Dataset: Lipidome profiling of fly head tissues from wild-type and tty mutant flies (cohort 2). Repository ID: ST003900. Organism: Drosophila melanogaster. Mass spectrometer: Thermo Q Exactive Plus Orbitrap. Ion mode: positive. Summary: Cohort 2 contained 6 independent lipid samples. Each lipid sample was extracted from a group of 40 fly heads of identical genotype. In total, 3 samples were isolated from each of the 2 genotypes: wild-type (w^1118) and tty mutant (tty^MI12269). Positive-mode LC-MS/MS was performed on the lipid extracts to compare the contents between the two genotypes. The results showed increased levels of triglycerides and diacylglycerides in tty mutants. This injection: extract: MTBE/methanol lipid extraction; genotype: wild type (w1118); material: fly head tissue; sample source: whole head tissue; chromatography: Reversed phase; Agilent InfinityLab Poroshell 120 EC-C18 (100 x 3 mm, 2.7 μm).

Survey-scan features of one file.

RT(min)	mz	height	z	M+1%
14.67	764.471	4.0e5	-	-
14.67	782.603	3.9e5	-	-
14.67	632.530	3.2e5	-	-
14.67	722.629	2.3e5	-	-
14.67	577.537	2.1e5	-	-
14.67	573.487	1.6e5	-	-
14.67	419.351	1.3e5	-	-
14.69	739.411	3.7e5	1	43
14.70	763.467	1.1e6	-	-
14.70	629.554	6.8e5	-	-
14.70	554.462	3.9e5	-	-
14.70	783.608	3.4e5	-	-
14.70	475.414	3.4e5	1	37
14.70	645.506	1.7e5	-	-
14.70	789.658	1.6e5	-	-
14.70	653.590	1.3e5	-	-
14.71	640.550	5.5e5	1	46
14.71	576.534	5.0e5	-	-
14.71	784.703	2.7e5	-	-
14.71	980.277	2.4e5	1	92
14.71	792.670	2.1e5	1	65
14.71	634.510	1.7e5	-	-
14.71	618.581	1.6e5	-	-
14.71	683.521	1.4e5	-	-
14.72	698.593	1.6e5	-	-
14.73	633.506	4.1e5	-	-
14.73	778.654	3.9e5	-	-
14.73	729.643	2.6e5	-	-
14.73	698.629	2.3e5	-	-
14.73	679.569	1.8e5	-	-
14.73	740.639	1.4e5	-	-
14.73	727.606	1.3e5	-	-
14.73	797.625	1.3e5	1	60
14.74	619.527	4.5e5	1	61
14.74	768.423	2.6e5	-	-
14.74	460.363	1.4e5	-	-
14.74	766.654	1.4e5	1	72
14.76	728.639	4.9e5	-	-
14.76	622.576	4.9e5	1	43
14.76	984.798	4.3e5	1	77
14.76	678.566	3.4e5	-	-
14.76	712.623	3.4e5	1	58
14.76	579.534	3.2e5	1	44
14.76	718.561	3.0e5	1	46
14.76	652.587	2.5e5	-	-
14.76	599.503	2.3e5	-	-
14.76	378.323	1.6e5	-	-
14.76	441.297	1.6e5	-	-
14.76	734.596	1.5e5	-	-
14.77	614.571	1.1e6	1	42
14.77	755.658	8.5e5	-	-
14.77	787.641	5.1e5	-	-
14.77	989.754	3.4e5	1	73
14.77	506.420	2.9e5	-	-
14.77	726.602	2.8e5	-	-
14.77	828.648	2.2e5	1	68
14.77	779.658	2.1e5	-	-
14.77	824.509	1.4e5	-	-
14.77	534.451	1.3e5	-	-
14.77	630.557	1.5e5	-	-
14.77	785.705	1.4e5	-	-
14.78	605.550	3.4e5	1	45
14.78	724.608	3.4e5	-	-
14.79	377.320	4.5e5	-	-
14.79	756.660	2.6e5	-	-
14.79	784.665	2.3e5	1	60
14.79	671.521	1.6e5	1	58
14.79	761.380	1.6e5	-	-
14.79	841.389	1.4e5	-	-
14.80	645.542	9.8e5	-	-
14.80	774.356	9.3e5	-	-
14.80	782.462	8.0e5	-	-
14.80	660.525	7.8e5	1	38
14.80	656.572	7.3e5	-	-
14.80	666.566	6.0e5	-	-
14.80	815.673	3.1e5	1	61
14.80	991.752	1.4e5	-	-
14.81	725.612	1.6e5	-	-
14.83	641.590	1.1e6	1	23
14.83	760.391	7.3e5	-	-
14.83	724.644	7.3e5	-	-
14.83	643.570	4.3e5	1	22
14.83	775.360	3.5e5	-	-
14.83	823.505	3.2e5	-	-
14.83	667.569	2.4e5	-	-
14.83	646.546	4.4e5	-	-
14.85	756.425	7.2e5	1	21
14.85	840.385	3.7e5	-	-
14.85	725.648	3.7e5	-	-
14.85	647.522	2.4e5	1	40
14.86	642.566	9.5e5	-	-
14.86	544.493	4.7e5	1	35
14.86	760.376	2.7e5	-	-
14.86	434.311	2.6e5	-	-
14.86	598.576	2.3e5	-	-
14.86	679.430	2.2e5	1	50
14.86	628.587	1.6e5	-	-
14.86	507.423	1.4e5	-	-
14.86	675.496	1.3e5	-	-
14.89	810.718	5.9e5	1	57
14.89	692.581	5.4e5	1	49
14.89	814.660	5.0e5	-	-
14.89	682.586	4.1e5	-	-
14.89	750.624	2.6e5	1	61
14.89	654.603	2.5e5	1	40
14.89	812.644	2.4e5	-	-
14.89	607.566	2.4e5	-	-
14.89	338.341	1.8e5	-	-
14.89	570.509	1.7e5	-	-
14.89	432.331	1.6e5	-	-
14.89	548.539	1.6e5	-	-
14.89	768.446	1.5e5	-	-
14.89	671.558	1.4e5	-	-
14.89	697.537	1.3e5	-	-
14.91	806.686	1.1e6	-	-
14.91	624.592	7.5e5	1	43
14.91	673.537	6.2e5	-	-
14.91	750.660	4.7e5	-	-
14.91	767.442	3.8e5	-	-
14.91	879.783	1.8e5	-	-
14.91	795.689	1.4e5	-	-
14.92	791.499	8.7e5	1	38
14.92	813.657	8.5e5	-	-
14.92	670.586	2.9e5	-	-
14.92	796.455	1.7e5	-	-
14.92	844.678	1.3e5	-	-
14.92	837.656	1.3e5	-	-
14.95	677.511	6.5e5	1	44
14.95	807.689	5.5e5	-	-
14.95	712.645	3.9e5	-	-
14.95	757.674	3.0e5	-	-
14.95	674.540	2.7e5	-	-
14.95	393.315	2.2e5	1	29
14.95	751.664	2.2e5	-	-
14.95	768.670	1.9e5	-	-
14.95	697.606	1.6e5	-	-
14.96	729.669	1.4e5	-	-
14.96	430.888	1.7e5	-	-
14.97	756.671	5.0e5	-	-
14.97	711.553	2.9e5	1	64
14.97	820.701	2.6e5	1	61
14.97	948.821	1.8e5	-	-
14.98	742.682	5.1e5	-	-
14.98	832.701	4.7e5	-	-
14.98	843.704	2.8e5	1	55
14.98	1012.830	2.1e5	-	-
14.98	794.686	2.1e5	-	-
14.98	852.764	2.0e5	-	-
14.98	710.607	1.7e5	1	57
14.98	1017.785	1.6e5	1	55
14.99	332.149	2.3e5	-	-
15.00	698.629	1.9e5	-	-
15.00	949.825	1.3e5	-	-
15.01	783.689	8.6e5	-	-
15.01	738.660	6.3e5	1	48
15.01	839.752	5.0e5	1	25
15.01	642.603	3.1e5	1	48
15.01	833.704	3.0e5	-	-
15.01	1013.834	2.4e5	-	-
15.01	696.602	2.1e5	-	-
15.01	747.595	1.6e5	-	-
15.01	547.472	1.4e5	-	-
15.01	719.600	1.3e5	-	-
15.02	784.469	2.0e5	-	-
15.03	752.640	7.7e5	1	43
15.03	810.493	4.0e5	-	-
15.03	797.784	3.8e5	-	-
15.03	788.644	2.5e5	-	-
15.03	600.592	1.5e5	-	-
15.04	754.681	7.1e5	-	-
15.04	783.452	7.0e5	1	75
15.04	838.749	6.8e5	-	-
15.04	699.552	5.6e5	1	42
15.04	769.555	4.0e5	-	-
15.04	788.421	3.2e5	-	-
15.04	869.720	2.5e5	1	65
15.04	802.387	2.3e5	-	-
15.04	776.675	2.2e5	-	-
15.04	899.756	1.9e5	-	-
15.04	872.710	1.8e5	-	-
15.04	723.622	1.7e5	-	-
15.04	402.227	1.6e5	-	-
15.04	748.608	1.5e5	-	-
15.04	853.767	1.3e5	-	-
15.06	712.633	1.4e5	-	-
15.07	675.553	8.7e5	1	47
15.07	809.489	8.6e5	-	-
15.07	703.526	7.2e5	1	42
15.07	840.675	3.2e5	-	-
15.07	779.658	3.0e5	-	-
15.07	765.678	2.8e5	-	-
15.07	858.717	2.7e5	1	56
15.07	823.720	2.0e5	-	-
15.07	918.810	1.7e5	-	-
15.07	785.460	1.6e5	-	-
15.07	673.607	1.5e5	-	-
15.07	380.279	1.5e5	-	-
15.07	786.644	1.4e5	-	-
15.08	851.536	2.5e5	-	-
15.08	784.691	2.3e5	-	-
